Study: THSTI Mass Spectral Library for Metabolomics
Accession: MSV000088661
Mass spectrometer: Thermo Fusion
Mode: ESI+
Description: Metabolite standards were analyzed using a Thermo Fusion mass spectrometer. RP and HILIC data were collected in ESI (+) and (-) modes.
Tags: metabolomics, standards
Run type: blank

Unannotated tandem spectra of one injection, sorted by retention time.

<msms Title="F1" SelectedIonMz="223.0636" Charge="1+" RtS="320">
<mz>82.9798 121.8846 131.9877 213.1334</mz>
<rel>47.92 54.44 100.00 56.84</rel>
</msms>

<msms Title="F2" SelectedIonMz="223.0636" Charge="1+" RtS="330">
<mz>55.9754 74.9272 131.9878 145.0135 154.0720 209.0128</mz>
<rel>49.95 45.34 100.00 46.92 44.80 64.06</rel>
</msms>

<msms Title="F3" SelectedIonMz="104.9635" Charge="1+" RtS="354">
<mz>51.0391 81.0007 90.9483 91.0581 93.0298 93.0374 95.0166 95.0497 96.1258 96.9957</mz>
<rel>3.44 11.55 13.98 100.00 3.93 5.02 21.89 15.10 3.52 12.14</rel>
</msms>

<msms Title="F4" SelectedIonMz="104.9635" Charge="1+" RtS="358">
<mz>81.0008 90.9482 91.0581 93.0372 95.0166 95.0498 96.9959</mz>
<rel>8.84 5.62 100.00 7.45 26.22 7.23 21.86</rel>
</msms>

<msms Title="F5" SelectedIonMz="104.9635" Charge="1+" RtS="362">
<mz>81.0008 81.9454 91.0576 93.0371 95.0166 95.0497 96.9959</mz>
<rel>4.80 4.25 100.00 4.45 22.64 7.06 20.97</rel>
</msms>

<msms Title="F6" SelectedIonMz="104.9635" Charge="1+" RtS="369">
<mz>54.9234 57.8889 81.0007 91.0581 93.0370 95.0166 95.0497 96.9924 96.9959</mz>
<rel>3.94 4.17 13.90 100.00 6.58 22.77 16.36 4.68 16.80</rel>
</msms>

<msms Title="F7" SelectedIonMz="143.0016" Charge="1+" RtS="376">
<mz>58.9674 59.9569 84.9604 102.9710 105.0041 109.9374</mz>
<rel>4.92 5.10 100.00 10.88 10.03 4.57</rel>
</msms>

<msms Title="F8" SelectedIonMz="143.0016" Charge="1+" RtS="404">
<mz>59.0000 84.9599 86.9933 105.0041</mz>
<rel>4.24 100.00 17.75 22.24</rel>
</msms>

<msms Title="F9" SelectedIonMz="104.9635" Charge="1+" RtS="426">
<mz>57.9538 79.0214 81.0007 91.0576 93.0374 95.0165 95.0498 96.9957</mz>
<rel>5.66 6.59 9.05 100.00 19.78 11.08 9.19 11.96</rel>
</msms>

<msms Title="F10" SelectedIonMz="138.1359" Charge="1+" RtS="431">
<mz>73.9268 79.0549 81.0705 82.0739 90.9483 93.0705 95.0857 96.0865 96.0896 104.9641 131.9744</mz>
<rel>3.74 24.52 81.98 4.85 8.03 19.13 100.00 4.60 9.46 7.29 4.15</rel>
</msms>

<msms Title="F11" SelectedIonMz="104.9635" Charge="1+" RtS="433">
<mz>81.0008 91.0576 93.0371 95.0167 95.0496 96.9958</mz>
<rel>6.09 100.00 6.18 20.84 5.87 10.44</rel>
</msms>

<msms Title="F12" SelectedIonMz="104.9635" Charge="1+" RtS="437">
<mz>76.1019 81.0008 90.9482 91.0581 93.0372 95.0166 95.0498 96.9958 101.0053</mz>
<rel>5.53 9.08 6.19 100.00 9.13 23.06 12.10 11.32 4.55</rel>
</msms>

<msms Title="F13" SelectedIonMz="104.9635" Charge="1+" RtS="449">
<mz>58.9949 81.0008 91.0575 93.0371 95.0166 95.0499 96.9959</mz>
<rel>4.87 11.68 100.00 5.09 25.39 5.94 24.17</rel>
</msms>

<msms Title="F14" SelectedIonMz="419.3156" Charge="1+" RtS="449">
<mz>64.0239 77.0659 149.0243 159.1835 168.8966 226.0974 304.8436 355.7831</mz>
<rel>16.92 23.67 100.00 19.98 17.22 19.07 17.65 19.19</rel>
</msms>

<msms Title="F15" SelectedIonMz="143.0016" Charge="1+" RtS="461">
<mz>84.9599 86.9932 99.9298 105.0040 119.9090 131.0856</mz>
<rel>100.00 7.56 5.29 11.66 5.62 5.72</rel>
</msms>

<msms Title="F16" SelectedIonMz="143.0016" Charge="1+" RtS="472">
<mz>57.9948 58.0401 84.9599 86.9933 102.9708 105.0039</mz>
<rel>5.47 6.66 100.00 12.08 13.07 10.06</rel>
</msms>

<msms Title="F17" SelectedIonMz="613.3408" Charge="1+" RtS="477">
<mz>93.9854 225.8619 249.7279 283.1221 432.8035 437.1851 459.8923 613.3413</mz>
<rel>3.45 2.92 2.99 3.57 3.53 3.83 4.02 100.00</rel>
</msms>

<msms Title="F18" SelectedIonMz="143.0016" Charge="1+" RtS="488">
<mz>84.9599 86.9932 100.0251 105.0040 109.1029</mz>
<rel>100.00 10.73 7.35 24.10 5.31</rel>
</msms>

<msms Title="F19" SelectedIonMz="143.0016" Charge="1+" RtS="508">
<mz>51.0420 84.9599 85.9679 86.9933 102.9709 105.0040 113.9646</mz>
<rel>4.75 100.00 4.90 10.03 9.40 11.48 7.43</rel>
</msms>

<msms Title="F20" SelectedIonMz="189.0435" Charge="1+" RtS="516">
<mz>84.9599 102.9710 110.0831 124.8377</mz>
<rel>100.00 11.11 5.53 6.52</rel>
</msms>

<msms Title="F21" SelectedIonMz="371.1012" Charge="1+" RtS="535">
<mz>74.0358 84.9354 88.9175 91.0579 113.8834 129.0563 161.1613 285.0122</mz>
<rel>24.45 23.82 24.83 23.95 26.42 26.34 24.37 100.00</rel>
</msms>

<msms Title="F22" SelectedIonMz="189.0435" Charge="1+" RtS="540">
<mz>52.2189 54.3627 54.9445 63.1993 78.1645 84.9599 105.1589 116.3030 173.5168 173.5257</mz>
<rel>5.51 6.50 6.52 5.81 6.65 100.00 6.01 5.98 13.87 47.85</rel>
</msms>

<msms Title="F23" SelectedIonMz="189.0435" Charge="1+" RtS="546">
<mz>56.3256 61.8041 66.0628 70.3739 81.4049 84.9604 97.2228 104.8297 123.3781 126.7381 145.8532 153.2073 173.5181 173.5270</mz>
<rel>5.33 5.59 5.80 5.91 5.93 100.00 5.38 5.48 5.84 5.21 5.67 5.69 22.30 15.25</rel>
</msms>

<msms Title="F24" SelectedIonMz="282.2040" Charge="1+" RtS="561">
<mz>128.8933 134.0975 220.0616 249.0683 250.1778</mz>
<rel>8.96 44.32 10.18 7.18 100.00</rel>
</msms>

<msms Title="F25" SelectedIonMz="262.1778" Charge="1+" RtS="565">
<mz>51.2192 55.8531 56.5398 61.3447 66.5723 67.2334 71.6692 84.9604 93.1974 103.2501 104.5982 115.2146 151.4296 170.6679 173.5209 174.9012 192.9120 200.4859</mz>
<rel>6.02 6.59 5.42 7.56 6.15 5.94 5.69 66.11 6.59 6.90 6.09 7.39 6.00 6.58 100.00 9.05 40.89 7.78</rel>
</msms>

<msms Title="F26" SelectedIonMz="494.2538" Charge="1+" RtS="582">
<mz>80.0501 90.9772 107.0860 119.0856 129.0553 135.0816 187.0374 220.9359 391.2716 437.1967</mz>
<rel>100.00 3.77 2.41 52.39 2.19 8.26 2.03 2.66 2.14 9.00</rel>
</msms>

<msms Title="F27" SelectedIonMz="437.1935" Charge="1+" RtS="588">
<mz>52.9787 66.9396 90.9773 116.8353 273.7674 275.0107 280.9329 303.1200 367.1945 437.1971</mz>
<rel>1.42 1.43 2.77 1.53 1.95 2.00 1.66 14.17 1.86 100.00</rel>
</msms>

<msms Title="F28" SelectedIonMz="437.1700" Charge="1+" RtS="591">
<mz>68.0017 90.9773 167.9906 179.1038 282.2431 303.1224 429.1386 437.1716</mz>
<rel>3.12 7.62 3.03 3.63 3.51 15.05 3.43 100.00</rel>
</msms>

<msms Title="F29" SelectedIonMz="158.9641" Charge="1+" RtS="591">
<mz>84.9604 86.9932 99.0298 102.9704 105.0039 117.0398 135.0507</mz>
<rel>100.00 2.23 2.07 10.47 5.69 18.52 4.03</rel>
</msms>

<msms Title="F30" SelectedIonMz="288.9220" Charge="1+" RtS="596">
<mz>56.0625 61.0209 84.9603 90.9768 106.0870 136.0322 240.1460</mz>
<rel>2.68 2.35 3.02 100.00 2.48 2.61 2.56</rel>
</msms>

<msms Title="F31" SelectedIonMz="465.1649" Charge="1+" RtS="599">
<mz>65.9314 97.1167 157.9279 220.9566 221.7449 318.2823 465.1649</mz>
<rel>3.51 3.45 3.68 3.60 3.74 3.73 100.00</rel>
</msms>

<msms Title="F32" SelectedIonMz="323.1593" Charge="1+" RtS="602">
<mz>50.9474 63.0472 72.9857 323.1594</mz>
<rel>5.11 4.85 4.78 100.00</rel>
</msms>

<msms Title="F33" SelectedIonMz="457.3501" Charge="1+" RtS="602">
<mz>50.9854 90.9771 93.8701 279.2590 283.7463 293.9292 410.4790 457.3501</mz>
<rel>3.55 4.96 4.11 3.81 3.45 4.03 3.91 100.00</rel>
</msms>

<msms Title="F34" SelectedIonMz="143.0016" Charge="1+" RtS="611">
<mz>84.9599 86.9934 90.9482 101.9028 102.9710 105.0041 113.9644</mz>
<rel>100.00 16.55 6.92 4.02 7.71 17.99 6.42</rel>
</msms>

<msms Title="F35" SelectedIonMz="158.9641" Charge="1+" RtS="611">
<mz>84.9604 86.9933 99.0296 102.9711 117.0397 135.0512</mz>
<rel>100.00 4.71 2.14 12.30 15.86 7.57</rel>
</msms>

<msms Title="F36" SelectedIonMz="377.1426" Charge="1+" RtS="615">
<mz>75.9002 90.9773 182.2335 214.9183 218.1993 232.9300 275.3193 298.1517</mz>
<rel>20.45 31.08 23.12 29.76 24.01 100.00 23.84 22.40</rel>
</msms>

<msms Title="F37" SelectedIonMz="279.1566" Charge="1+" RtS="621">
<mz>80.9485 84.9599 149.0234 158.9279 176.9383 186.9237 201.0479 204.9340 219.0571 232.9293</mz>
<rel>12.41 15.36 100.00 21.47 14.05 4.07 11.68 7.50 51.42 3.36</rel>
</msms>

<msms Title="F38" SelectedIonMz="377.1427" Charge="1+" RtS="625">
<mz>89.9464 232.9298 246.9447 250.9407 300.1397 335.3131</mz>
<rel>22.35 100.00 23.85 36.21 27.51 26.56</rel>
</msms>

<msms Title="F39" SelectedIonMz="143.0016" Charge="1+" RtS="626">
<mz>58.0665 84.9604 86.9934 89.0742 100.0249 102.9709 105.0039 113.9646</mz>
<rel>3.55 100.00 14.67 4.06 8.67 16.19 15.32 7.52</rel>
</msms>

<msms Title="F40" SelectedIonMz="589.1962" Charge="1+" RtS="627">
<mz>52.0631 88.9603 90.9773 175.1806 254.2973 296.3278 554.2291 589.1956</mz>
<rel>3.80 4.27 16.44 4.37 4.33 4.46 4.50 100.00</rel>
</msms>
